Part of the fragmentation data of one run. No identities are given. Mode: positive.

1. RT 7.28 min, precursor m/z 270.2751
strong (>30%): 228.2321 102.9514 99.1142 85.1006
medium (5-30%): 254.2372 144.1365 173.0840

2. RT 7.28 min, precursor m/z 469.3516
strong (>30%): 467.3016 95.0834 287.2801 99.0780 111.0749 175.1296 349.3039 432.3199 239.1424 309.2707 183.0372 153.1266 225.1451 120.0866

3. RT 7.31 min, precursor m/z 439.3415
strong (>30%): 437.2869
medium (5-30%): 351.3248 377.2531 437.2407 161.1344
weak (<5%): 93.0698 117.0660 121.1004 397.3261 137.1307 139.1483 378.3485 97.0990 436.3066

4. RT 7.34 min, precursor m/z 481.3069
strong (>30%): 481.3061 479.3400 283.2613
medium (5-30%): 89.0582 177.1133 284.2646 479.2729 391.3144 397.2685 267.0093 419.3116
weak (<5%): 131.0691 133.0865 188.1015

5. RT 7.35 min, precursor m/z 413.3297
strong (>30%): 413.3244
medium (5-30%): 194.1180 159.1207 119.0864 355.6795 307.2589 235.2440 410.3396 151.0334 273.2556 155.0088 207.1636 209.2264 234.2238

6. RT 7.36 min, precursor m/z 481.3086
strong (>30%): 481.3070
medium (5-30%): 479.3303 283.2621 89.0591 284.2679 87.0416 133.0847 179.1314
weak (<5%): 144.1062 479.2559 129.0501 314.6903 478.4349 177.1125

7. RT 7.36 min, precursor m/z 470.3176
strong (>30%): 283.2657 321.7396 89.0581 146.0625 467.3876 149.1340
medium (5-30%): 113.0022 173.0881 284.2665 467.2672 133.0844 259.2026 297.1064 209.1252

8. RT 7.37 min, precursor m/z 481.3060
strong (>30%): 481.3102
medium (5-30%): 283.2646 479.3309 133.0869 349.3200 146.0928 239.2330 155.0877 479.2823
weak (<5%): 284.2806 295.2159 324.2585 230.9020 177.1109

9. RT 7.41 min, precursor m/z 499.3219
strong (>30%): 499.3237
medium (5-30%): 497.3623 497.3391 133.0839 201.1614 261.2636 177.1597 173.1033 171.1136 247.1721 213.1591 169.1987 203.1795 328.2342

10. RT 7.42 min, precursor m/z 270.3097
strong (>30%): 114.1393 254.2442 164.9205 257.2053

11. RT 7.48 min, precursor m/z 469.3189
strong (>30%): 469.3142
medium (5-30%): 366.3404 229.0345 205.0966 157.0937 467.3373 183.1709 309.2812 409.3021 113.1327 464.9410 81.0680 342.2347 422.3441

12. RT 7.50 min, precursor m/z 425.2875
strong (>30%): 425.2837
medium (5-30%): 311.2751 329.2941 201.1296 423.2082 259.1720 367.2215 157.0663 338.3078 182.0925 219.2015 159.0909 206.9351 275.2007

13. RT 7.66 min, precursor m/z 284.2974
strong (>30%): 284.2952
medium (5-30%): 282.2734 272.8516
weak (<5%): 242.2867

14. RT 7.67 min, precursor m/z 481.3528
strong (>30%): 481.3510
medium (5-30%): 344.7451 129.0707 227.1270
weak (<5%): 127.0718 289.2448 383.0522 449.3839 478.8592 265.8391 217.1921 479.3247 149.1328 367.2658

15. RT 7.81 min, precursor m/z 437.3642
strong (>30%): 98.9842
medium (5-30%): 123.1205 317.3092 435.0594 157.1290 95.0864 207.1734 195.1977 313.2323 379.3128 135.1200 133.1038 239.2420 111.1173

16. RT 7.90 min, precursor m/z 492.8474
strong (>30%): 311.2968
medium (5-30%): 177.1076 214.1513 146.0936 491.3102 312.2950 98.9865 199.1213 135.0931 158.0948 117.0925 224.2047 97.1019
weak (<5%): 155.0987

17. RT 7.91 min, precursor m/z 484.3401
strong (>30%): 311.2966 482.3810 267.2696 481.3571 312.2970
medium (5-30%): 405.3667 338.3239 394.3456 423.3589 215.0716 371.1975 133.0837 117.0383 179.1438

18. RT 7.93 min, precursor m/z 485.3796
strong (>30%): 485.3847
medium (5-30%): 311.2957 482.3482 173.1508 312.2997
weak (<5%): 255.1591 272.1971 214.8930 174.1649 483.2593 220.7884 381.2042 429.3522 158.1212

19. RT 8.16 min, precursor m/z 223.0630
strong (>30%): 200.9715 223.0632 209.0110
medium (5-30%): 155.9698 141.8892 191.0081 192.9999 207.0297 157.1480 159.9489 179.0813 156.9763 199.9810

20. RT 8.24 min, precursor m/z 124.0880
strong (>30%): 124.0861
medium (5-30%): 83.0607
weak (<5%): 122.0908

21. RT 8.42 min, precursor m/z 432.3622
strong (>30%): 98.9838 191.1084 432.3613
medium (5-30%): 164.0799 203.1035 415.3571 169.0335 111.1194 110.1057 192.1015 197.0119 219.1765 97.0676 151.0751

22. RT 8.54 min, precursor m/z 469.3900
strong (>30%): 469.3838
medium (5-30%): 466.5275 333.3529 95.0859 467.3130 347.3784 351.3645 421.4124
weak (<5%): 249.2545 467.5566 155.0250 460.2977 467.4312 111.0779

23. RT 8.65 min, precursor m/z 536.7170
strong (>30%): 282.2801
medium (5-30%): 117.0892 340.3281 99.0827 302.1966 81.0315 225.0411 175.1281 234.1789 398.2627 186.1185 299.2996 244.1615 266.9978

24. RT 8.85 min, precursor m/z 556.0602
strong (>30%): 117.0902 175.1330 215.1441 233.1736
medium (5-30%): 124.0880 81.0307 204.1556 157.1032 186.1217 291.2108 146.1139 553.4171 115.0752 554.4427

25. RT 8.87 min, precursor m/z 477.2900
strong (>30%): 98.9829
medium (5-30%): 309.1045 435.3627 267.1761 253.0440 116.9957 365.1658 474.2721 288.2563 421.2357
weak (<5%): 339.1250 422.2447 100.9884 147.1190

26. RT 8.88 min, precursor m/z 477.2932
strong (>30%): 98.9838
medium (5-30%): 267.1684 253.0440 365.1643 116.9941 435.3568
weak (<5%): 436.3712 289.2327 251.0446

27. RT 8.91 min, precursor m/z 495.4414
strong (>30%): 98.9830
medium (5-30%): 435.3534 267.1715 457.3303 155.0083 119.0926 493.5512
weak (<5%): 366.1832 361.0798

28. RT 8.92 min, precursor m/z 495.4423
strong (>30%): 98.9833
medium (5-30%): 267.1754 103.0759 457.3606 347.3727 435.3720 97.1049 435.3414 406.4267 85.0612 261.1701 116.9915 187.0344 309.1078

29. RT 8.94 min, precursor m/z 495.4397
strong (>30%): 98.9834 435.3575
medium (5-30%): 457.3450 493.2313 174.1058 337.2221 169.1020 116.9918 433.3429 267.1767 217.1039 228.1733 147.1138 155.0570

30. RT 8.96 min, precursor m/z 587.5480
strong (>30%): 587.5498
medium (5-30%): 586.0457 117.0921 233.1694
weak (<5%): 283.2757 89.9883 115.0764 119.0876 558.0070 584.2732 334.2473 476.0030 485.3184 264.2690

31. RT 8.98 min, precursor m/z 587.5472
strong (>30%): 587.5482
medium (5-30%): 247.8333 585.4641
weak (<5%): 293.1892 531.2412 135.1031 117.0888 282.2795 234.1956 103.0749 332.2269 82.9450 173.1554 226.0639

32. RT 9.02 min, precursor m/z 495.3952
strong (>30%): 98.9833
medium (5-30%): 267.1724 300.3477 435.3813 457.3427 493.2346 493.5927 269.1780 125.1333 190.9985 436.3479 397.2876 435.2836 441.8063

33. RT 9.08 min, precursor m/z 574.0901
strong (>30%): 117.0912 175.1329
medium (5-30%): 233.1762 99.0794 157.1199 186.1264 87.0422 215.1459 291.2086 244.1620 429.2887 487.3256 320.2529 262.2029

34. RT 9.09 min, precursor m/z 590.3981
strong (>30%): 587.5483 588.5520 590.4009
medium (5-30%): 587.4998 117.0885 310.3110 175.1309 244.1678 247.8289
weak (<5%): 81.0312 190.9047

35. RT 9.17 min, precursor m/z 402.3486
strong (>30%): 402.3517 137.0619 136.0524
medium (5-30%): 177.0886 163.0721 138.0633 191.1047 150.0758 400.2451 400.3185 107.0520 95.0853 372.1329 184.8863

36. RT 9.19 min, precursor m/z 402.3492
strong (>30%): 402.3488 177.0916 137.0572
medium (5-30%): 163.0743 205.1311 138.0673 150.0631 358.0611 178.1039 208.1792 400.1859 400.3233 136.0494 159.0797

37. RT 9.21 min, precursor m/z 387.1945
strong (>30%): 385.2580 341.1913 111.1148 217.1135 371.2179 256.2545 225.1092 339.3391 339.1986 167.0148 385.1618 254.1775 385.2206

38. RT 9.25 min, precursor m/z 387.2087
strong (>30%): 385.2592 356.6906
medium (5-30%): 339.3422 163.1420 222.1120 333.1534 341.2014 125.1299 183.0945 342.1658 343.1935 327.1113 225.0387

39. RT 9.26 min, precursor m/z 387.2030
strong (>30%): 387.1990
medium (5-30%): 339.3611 385.2542 341.1948 385.2926 342.1893 284.1168 385.2108 133.0786

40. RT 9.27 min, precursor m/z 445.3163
strong (>30%): 443.2930 443.3438 167.0654 399.2366 92.0343 139.0762 307.3087
medium (5-30%): 256.1089 169.1017 408.2502 101.0574 175.1492 391.1981 426.1386

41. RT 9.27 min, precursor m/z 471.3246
strong (>30%): 471.3296
medium (5-30%): 468.5390 469.3463 137.0065 296.3100 293.1164 171.1389 350.3431
weak (<5%): 267.1024 468.9852 457.3286

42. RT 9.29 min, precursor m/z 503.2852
strong (>30%): 503.2853
medium (5-30%): 89.0603 431.3510 269.2597 500.4753 175.1295 396.4331 98.9814 342.0857 387.2506 501.3583 311.2854 459.3427 180.0938

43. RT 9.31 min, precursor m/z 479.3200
strong (>30%): 98.9835
medium (5-30%): 479.3262 431.3627 167.0717 435.3599 153.0808 87.0437 181.1202 253.0457 124.9442 161.0610 476.4142 207.0975 233.1523

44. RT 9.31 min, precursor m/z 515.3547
strong (>30%): 515.3542
medium (5-30%): 190.8995 85.0279 283.2633 183.1849 221.0834 95.0855 513.3287 513.4913 332.1640
weak (<5%): 137.1240 172.0435 370.7486 512.3574

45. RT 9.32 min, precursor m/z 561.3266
strong (>30%): 561.3237 559.3755 310.3144 282.2810
medium (5-30%): 559.4991 124.0878 117.0902 166.1525 443.3606 183.0573 327.3504 556.3825 231.2261 393.2156

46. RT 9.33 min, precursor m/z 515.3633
strong (>30%): 512.5001 469.3081 283.2294 512.3698 283.2629 513.5029 288.8256 325.1890 171.1401 446.3398 494.3648 137.0578 256.2684 459.2656

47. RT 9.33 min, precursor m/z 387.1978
strong (>30%): 387.1972
medium (5-30%): 341.1917 385.2535 385.2899 97.0642 181.1532 339.3225 344.1242 327.3053
weak (<5%): 223.0603 342.1964

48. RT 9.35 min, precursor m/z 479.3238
strong (>30%): 98.9835 479.3260
medium (5-30%): 167.0709 431.3516 116.9949 432.3570 477.2838 287.1136 420.2433 124.9398 284.8152 97.0628 333.1491 465.3887

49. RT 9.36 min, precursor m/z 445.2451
strong (>30%): 445.2397 443.3378
medium (5-30%): 443.3043 165.0930 399.2407 121.0942 400.2171 207.1705
weak (<5%): 317.2404 399.2148 359.0279 443.2610 89.0585 377.2050

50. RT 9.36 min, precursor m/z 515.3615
strong (>30%): 515.3542
medium (5-30%): 512.5034 494.5169 427.6702
weak (<5%): 208.9115 467.3567 474.7959 495.4839 411.2826 498.9662 513.3932 252.2695 513.3321 177.1138

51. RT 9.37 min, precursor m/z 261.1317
strong (>30%): 261.1327
weak (<5%): 90.9755 229.1508

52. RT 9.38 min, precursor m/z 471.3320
strong (>30%): 471.3308
medium (5-30%): 469.3183 469.2308
weak (<5%): 308.1109 203.1217 423.3383 391.3396 406.2097 465.9253 468.2503

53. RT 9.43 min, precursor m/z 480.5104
strong (>30%): 228.2397 186.1061 284.7942 124.9373 115.0725 115.0541 98.9856 225.0426 477.2336 100.9884 144.1406 85.1014 135.1150 175.1441

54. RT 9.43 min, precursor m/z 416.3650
strong (>30%): 151.0750 416.3691
medium (5-30%): 191.1071 119.0827 150.0668 152.0808 222.0397 177.0773 387.3464 133.0977 147.0622 139.0728 312.1051 82.9443

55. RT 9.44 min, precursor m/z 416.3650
strong (>30%): 416.3654 151.0762
medium (5-30%): 150.0662 152.0815 119.0853 177.0935 191.1069 111.1211 336.3212 125.9790 190.9000 305.7184 121.0662 109.0871

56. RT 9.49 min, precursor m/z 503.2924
strong (>30%): 501.3376 457.2769 280.1764 411.2657 497.8400 384.0987 458.2803 459.3444 114.0504 399.2307 471.3321

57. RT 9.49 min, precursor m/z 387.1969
strong (>30%): 387.1967 385.2526
medium (5-30%): 341.1917 371.2234 385.3469 324.0283 341.1177 274.1012

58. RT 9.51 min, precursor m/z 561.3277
strong (>30%): 561.3198 559.3913 559.5252 310.3109
medium (5-30%): 124.0903 282.2784 264.2697 395.1891 140.0702 337.1653 513.3777 536.4906 435.3561 459.3796

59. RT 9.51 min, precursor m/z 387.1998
strong (>30%): 387.1997 385.2550
medium (5-30%): 385.2890 341.1859 370.3394 310.8235 273.1337 339.3464 193.1047 89.0583 260.9051
weak (<5%): 327.1991 383.3807 385.3378

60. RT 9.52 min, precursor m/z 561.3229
strong (>30%): 561.3247 559.3777 559.5111
medium (5-30%): 124.0858 282.2798 310.3104 327.3491 479.3222 273.1790 309.6931 155.0804 469.3094 515.3220 81.0678

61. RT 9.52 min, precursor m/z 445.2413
strong (>30%): 445.2396
medium (5-30%): 443.3308 399.2296 443.2967 107.9705 133.0995 359.0367 172.0874 276.9992 205.1203
weak (<5%): 225.0504 300.2061 427.2251 431.2573

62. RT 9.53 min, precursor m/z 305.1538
strong (>30%): 183.1362 144.9873 142.9397 138.9044

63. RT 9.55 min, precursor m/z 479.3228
strong (>30%): 479.3199 98.9852 256.2615
medium (5-30%): 167.0723 435.3484 267.1679 421.8273 145.0874 116.9943 146.0821 282.2789 394.2156 187.1107 311.3033

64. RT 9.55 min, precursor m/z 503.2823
strong (>30%): 503.2837
medium (5-30%): 459.8362 333.8321 457.2726 399.0795
weak (<5%): 117.0882 95.0852 460.9818 501.3374 391.1967 499.5751 459.2815 147.0898 331.0854

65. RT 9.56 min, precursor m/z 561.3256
strong (>30%): 559.3812 561.3269
medium (5-30%): 559.5118 310.3093 124.0853 559.4648 282.2784 515.3073 304.2315 311.3214 297.2374 296.2597 97.0996 463.0583

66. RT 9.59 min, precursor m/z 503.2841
strong (>30%): 503.2852
medium (5-30%): 501.3596 457.2666 168.0777 500.3392 501.4730 322.2448 344.4194 193.1248 500.9998 199.1568 458.2361
weak (<5%): 375.2145 175.1525

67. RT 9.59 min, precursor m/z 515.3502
strong (>30%): 513.5037 163.1490 190.8990 512.3898 283.2749 168.9191 348.0250 458.9937 89.0618 349.1508 176.9891 390.3382 513.3516 176.9625

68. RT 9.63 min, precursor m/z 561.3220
strong (>30%): 561.3260 559.3834 124.0877
medium (5-30%): 559.5195 515.3182 516.3166 299.3012 327.3435 289.2851 443.1428 282.2792 457.2787 516.4950 558.8849

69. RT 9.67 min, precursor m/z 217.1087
strong (>30%): 80.9485

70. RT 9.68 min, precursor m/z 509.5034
strong (>30%): 509.5083 254.2450 282.2774
medium (5-30%): 271.2705 253.2553 283.1740 226.2128 272.2776 255.2589 283.2895 299.2997 89.0563 469.9882 290.9533

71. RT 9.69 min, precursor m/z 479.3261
strong (>30%): 479.3231
medium (5-30%): 98.9820 311.1347 267.1788 436.3794 148.9658 85.1006 477.2902 133.0834 224.1233 90.9749 432.2820
weak (<5%): 291.2686 434.3686

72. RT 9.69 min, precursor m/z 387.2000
strong (>30%): 387.2008 385.2571
medium (5-30%): 385.2926 341.1965 342.1983 119.0886 223.0632 307.1814 157.0914 299.0626 339.3071 107.0844
weak (<5%): 325.0678 372.2015

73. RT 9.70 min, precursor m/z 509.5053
strong (>30%): 509.5068 282.2793 254.2456
medium (5-30%): 283.2818 253.2590 271.2730 507.3287 226.2195 255.2541 299.3015 445.2053 215.1687 327.3386 269.1968

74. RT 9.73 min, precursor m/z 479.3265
strong (>30%): 479.3203 98.9843
medium (5-30%): 109.9792 477.3204 123.1204 113.1319 99.0164 87.0413 419.2494 111.1049 140.9727 411.1990 459.2652
weak (<5%): 124.9376

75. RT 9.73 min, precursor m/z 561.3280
strong (>30%): 561.3204 559.3843
medium (5-30%): 559.3144 559.5147 515.3195 310.3021 559.4375 395.2256 497.3373 508.2435 283.2893 299.2877 324.1463 149.1155

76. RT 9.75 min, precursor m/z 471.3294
strong (>30%): 471.3283
medium (5-30%): 261.1678 136.1104 283.1839 87.0384 325.3654 405.2053
weak (<5%): 255.0542 410.2365 469.2679 400.1671 427.2684 462.2311 305.0055

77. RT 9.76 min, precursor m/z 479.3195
strong (>30%): 479.3228
medium (5-30%): 311.1308 124.9359 182.8676 267.1897 177.0174 98.9840 459.2848 347.2519 477.2863 116.9966 277.0812 313.7830 476.3051

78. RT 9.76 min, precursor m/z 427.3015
strong (>30%): 427.3007
medium (5-30%): 90.9762 177.1743 284.0915 258.9092 163.1065 277.1730 324.3291 85.0257 285.2245 288.0524 240.9153 297.1859 285.1496

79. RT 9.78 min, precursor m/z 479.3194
strong (>30%): 479.3258 98.9836
medium (5-30%): 90.9784 124.9318 283.2694 362.7900 476.4823 121.1017 431.3640 323.1338 389.2813 477.2333 311.1333 463.2498

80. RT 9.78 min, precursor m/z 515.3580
strong (>30%): 515.3572
medium (5-30%): 513.3519 256.2625 512.3737 127.1487 289.1633 128.0689
weak (<5%): 100.0684 512.3199 411.2708 513.2943 353.2387 470.3078 512.4282

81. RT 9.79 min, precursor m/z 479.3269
strong (>30%): 479.3266
medium (5-30%): 133.0871 98.9836 283.1696 269.2522 267.1639 87.0522 278.0344
weak (<5%): 311.1292 477.2873 242.8053 465.3737 182.1557 312.1066

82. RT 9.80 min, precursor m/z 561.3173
strong (>30%): 559.3781
medium (5-30%): 559.5159 310.3137 235.2130 558.6917 303.0565 515.3112 534.5687 311.3340 480.3305 298.7932 519.0057 557.0234 97.1024

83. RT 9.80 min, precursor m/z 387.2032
strong (>30%): 387.2014 385.2559
medium (5-30%): 341.1849 385.1977 175.0973 371.2203 87.0444 256.1899
weak (<5%): 329.2460 218.9254

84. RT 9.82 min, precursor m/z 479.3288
strong (>30%): 479.3256
medium (5-30%): 98.9843 267.1692 141.0905
weak (<5%): 223.0699 329.1656 419.2520 476.3564 476.2947 217.0811 158.0177 283.1767 311.1389 432.3522

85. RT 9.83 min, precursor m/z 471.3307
strong (>30%): 471.3296
medium (5-30%): 468.3388 329.1252 412.4166
weak (<5%): 467.5624 283.0676 381.2565 386.9761 406.1494 469.3245 469.3538 333.1166 469.5417

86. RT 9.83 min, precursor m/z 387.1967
strong (>30%): 387.1977
medium (5-30%): 385.2552 385.2162 284.1682 353.7356 341.1834 87.0448 371.2296 283.1501
weak (<5%): 350.0076 355.0731

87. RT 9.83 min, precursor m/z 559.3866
strong (>30%): 559.3839
medium (5-30%): 457.2798 557.3632 515.3110 124.0924 556.3800 399.2357 264.1372 203.1734 273.2628 508.8795 310.3140 411.2744 514.3807

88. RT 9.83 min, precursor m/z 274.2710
strong (>30%): 230.2408 106.0874 212.2338 257.2659 215.1045 235.0634

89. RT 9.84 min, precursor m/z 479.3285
strong (>30%): 479.3244 98.9835
medium (5-30%): 311.1307 142.9473 267.1674 124.9357 469.1659 177.1133 85.0951 239.1488 435.3515 454.9901 177.0539 280.1323

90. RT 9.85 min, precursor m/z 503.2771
strong (>30%): 503.2817
medium (5-30%): 501.3318 501.1787 457.2725 360.2075 458.2781 486.3536 427.2369 437.1995 501.7720
weak (<5%): 148.0402 226.9471 501.2336 501.2762

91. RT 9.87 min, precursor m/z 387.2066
strong (>30%): 387.2009 385.2577
medium (5-30%): 341.1876 385.2130 385.2943 283.1516 371.2363 281.0997 80.9476 282.3199
weak (<5%): 384.2851 283.2623

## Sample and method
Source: Homo sapiens
Instrument: maXis
Preparation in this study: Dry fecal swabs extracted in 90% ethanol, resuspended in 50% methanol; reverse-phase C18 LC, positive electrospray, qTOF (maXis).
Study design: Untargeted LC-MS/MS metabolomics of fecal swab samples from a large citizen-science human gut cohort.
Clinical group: unhealthy (not otherwise specified)
Extract: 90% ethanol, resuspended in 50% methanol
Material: feces
Title: AmericanGut3K dataset
Accession: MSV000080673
